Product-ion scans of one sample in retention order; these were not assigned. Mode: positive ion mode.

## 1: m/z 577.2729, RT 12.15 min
135.0002 [0.042]
142.9368 [0.137]
158.9659 [0.041]
159.9730 [0.057]
170.0343 [0.044]
175.9535 [0.041]
180.9828 [0.038]
218.9021 [0.062]
226.9435 [0.046]
243.9424 [0.042]
457.3167 [0.049]
575.2624 [0.334]
575.4000 [0.045]
577.2728 [1.000]

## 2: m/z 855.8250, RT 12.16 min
106.9541 [0.050]
107.9695 [0.055]
158.9565 [0.068]
158.9727 [0.117]
174.9504 [0.055]
175.9272 [0.053]
200.9524 [0.163]
226.9505 [1.000]
242.9354 [0.076]
242.9572 [0.068]
243.9444 [0.236]
294.9404 [0.109]
310.7974 [0.048]
310.9253 [0.069]
362.9002 [0.117]
378.8759 [0.055]
379.9148 [0.122]
430.9057 [0.083]
447.8976 [0.149]
577.2916 [0.076]

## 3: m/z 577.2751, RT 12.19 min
135.0090 [0.029]
142.9377 [0.154]
158.9597 [0.069]
226.9509 [0.083]
243.9415 [0.039]
244.1807 [0.028]
289.9230 [0.047]
311.9330 [0.028]
316.1370 [0.027]
371.1726 [0.027]
375.9545 [0.029]
376.8847 [0.036]
380.8971 [0.031]
457.3028 [0.032]
457.3332 [0.027]
458.3221 [0.042]
575.1967 [0.061]
575.2615 [0.254]
577.2740 [1.000]

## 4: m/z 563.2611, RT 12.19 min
142.9401 [0.365]
158.8923 [0.040]
158.9659 [0.662]
160.9477 [0.033]
200.9417 [0.035]
216.9194 [0.050]
221.9215 [0.068]
226.9507 [1.000]
289.9096 [0.108]
294.9419 [0.036]
443.2714 [0.063]
443.3125 [0.204]
444.3103 [0.065]
495.2954 [0.059]
560.2109 [0.157]
560.2664 [0.417]
561.2629 [0.258]
561.3392 [0.053]
561.4048 [0.033]
563.2533 [0.283]

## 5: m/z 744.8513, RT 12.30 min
158.9738 [0.044]
184.0751 [0.204]
200.9108 [0.101]
200.9539 [1.000]
226.9184 [0.074]
226.9495 [0.317]
268.9204 [0.040]
268.9406 [0.093]
269.9369 [0.061]
306.8545 [0.039]
310.9388 [0.047]
336.7917 [0.044]
336.8698 [0.059]
336.9338 [0.395]
358.8283 [0.040]
362.9189 [0.039]
404.8783 [0.068]
404.9152 [0.101]
405.9163 [0.054]
523.7877 [0.044]
540.8999 [0.039]

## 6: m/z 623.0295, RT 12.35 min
204.9749 [0.054]
269.9139 [0.054]
287.9421 [0.088]
292.9260 [0.064]
311.9478 [0.075]
329.9543 [0.082]
331.9491 [0.091]
333.9486 [0.096]
351.9630 [0.129]
352.9478 [0.064]
353.9552 [0.084]
393.9682 [0.243]
395.9712 [0.061]
413.9534 [0.089]
413.9805 [0.151]
415.9724 [0.244]
455.9873 [0.215]
457.9397 [0.066]
457.9795 [0.071]
476.0002 [0.245]
477.9898 [0.351]
478.9931 [0.070]
539.8911 [0.053]
540.0073 [1.000]
541.0045 [0.141]
557.9416 [0.053]
558.0216 [0.393]
623.0340 [0.732]

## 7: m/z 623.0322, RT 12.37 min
168.0058 [0.046]
204.9786 [0.048]
247.9209 [0.049]
269.9318 [0.056]
289.9445 [0.101]
290.9280 [0.047]
291.9389 [0.072]
331.9579 [0.163]
351.9604 [0.111]
353.9532 [0.071]
391.9717 [0.069]
393.9680 [0.254]
395.9648 [0.047]
413.9726 [0.155]
415.9712 [0.189]
416.9639 [0.072]
455.9869 [0.205]
457.9862 [0.046]
475.9139 [0.061]
475.9865 [0.203]
477.9901 [0.549]
478.9754 [0.052]
539.8743 [0.049]
540.0090 [0.977]
540.9948 [0.112]
558.0148 [0.373]
559.0155 [0.069]
623.0328 [1.000]

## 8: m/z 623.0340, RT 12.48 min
204.9775 [0.040]
269.9334 [0.046]
289.9453 [0.071]
290.0031 [0.031]
290.9273 [0.045]
291.9385 [0.043]
329.9584 [0.038]
331.9519 [0.122]
333.9506 [0.047]
349.9620 [0.036]
351.9622 [0.097]
352.9414 [0.045]
353.9509 [0.060]
371.9661 [0.033]
393.9694 [0.244]
395.9636 [0.052]
411.9782 [0.031]
413.9767 [0.151]
415.9731 [0.131]
455.9878 [0.176]
457.9840 [0.091]
475.9936 [0.219]
477.9865 [0.376]
540.0054 [1.000]
541.0098 [0.124]
558.0186 [0.298]
602.0235 [0.035]
623.0312 [0.894]

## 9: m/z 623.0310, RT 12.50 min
125.9930 [0.041]
204.9736 [0.048]
269.9366 [0.054]
287.9488 [0.048]
289.9441 [0.051]
290.9303 [0.045]
291.9386 [0.060]
292.9217 [0.043]
311.9482 [0.058]
331.9550 [0.126]
333.9489 [0.049]
349.9599 [0.041]
351.9592 [0.103]
352.9413 [0.048]
353.9534 [0.058]
373.9628 [0.050]
393.9684 [0.254]
413.9704 [0.121]
415.9731 [0.124]
455.9864 [0.178]
457.9838 [0.079]
475.9926 [0.209]
477.9877 [0.369]
478.9848 [0.050]
540.0053 [1.000]
541.0080 [0.110]
558.0163 [0.335]
623.0311 [0.882]

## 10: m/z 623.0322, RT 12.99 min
125.9921 [0.044]
204.9753 [0.040]
287.9483 [0.058]
289.9391 [0.069]
291.9370 [0.046]
311.9456 [0.044]
329.9604 [0.060]
331.9529 [0.146]
333.9514 [0.044]
351.9581 [0.106]
353.9539 [0.057]
373.9625 [0.057]
391.9719 [0.043]
393.9679 [0.229]
395.9712 [0.042]
411.9776 [0.051]
413.9754 [0.159]
415.9735 [0.148]
455.9876 [0.219]
457.9863 [0.083]
475.9938 [0.241]
477.9913 [0.417]
478.9843 [0.060]
540.0057 [1.000]
541.0060 [0.127]
558.0167 [0.360]
559.0203 [0.046]
623.0311 [0.876]

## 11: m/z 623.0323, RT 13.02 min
125.9930 [0.040]
204.9746 [0.046]
287.9477 [0.043]
289.9442 [0.076]
290.9250 [0.040]
291.9381 [0.049]
292.9229 [0.040]
329.9556 [0.051]
331.9555 [0.117]
333.9424 [0.036]
351.9615 [0.075]
352.9460 [0.038]
353.9533 [0.054]
391.9752 [0.035]
393.9691 [0.214]
395.9660 [0.040]
413.9777 [0.123]
415.9715 [0.116]
455.9880 [0.197]
457.9846 [0.069]
475.9923 [0.221]
477.9906 [0.373]
478.9793 [0.041]
540.0071 [1.000]
541.0110 [0.107]
558.0172 [0.332]
559.0244 [0.052]
623.0325 [0.824]

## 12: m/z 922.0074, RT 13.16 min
288.0433 [0.483]
295.1188 [0.490]
301.1371 [1.000]
315.9096 [0.450]

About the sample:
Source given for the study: animalia
Acquired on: maXis
Preparation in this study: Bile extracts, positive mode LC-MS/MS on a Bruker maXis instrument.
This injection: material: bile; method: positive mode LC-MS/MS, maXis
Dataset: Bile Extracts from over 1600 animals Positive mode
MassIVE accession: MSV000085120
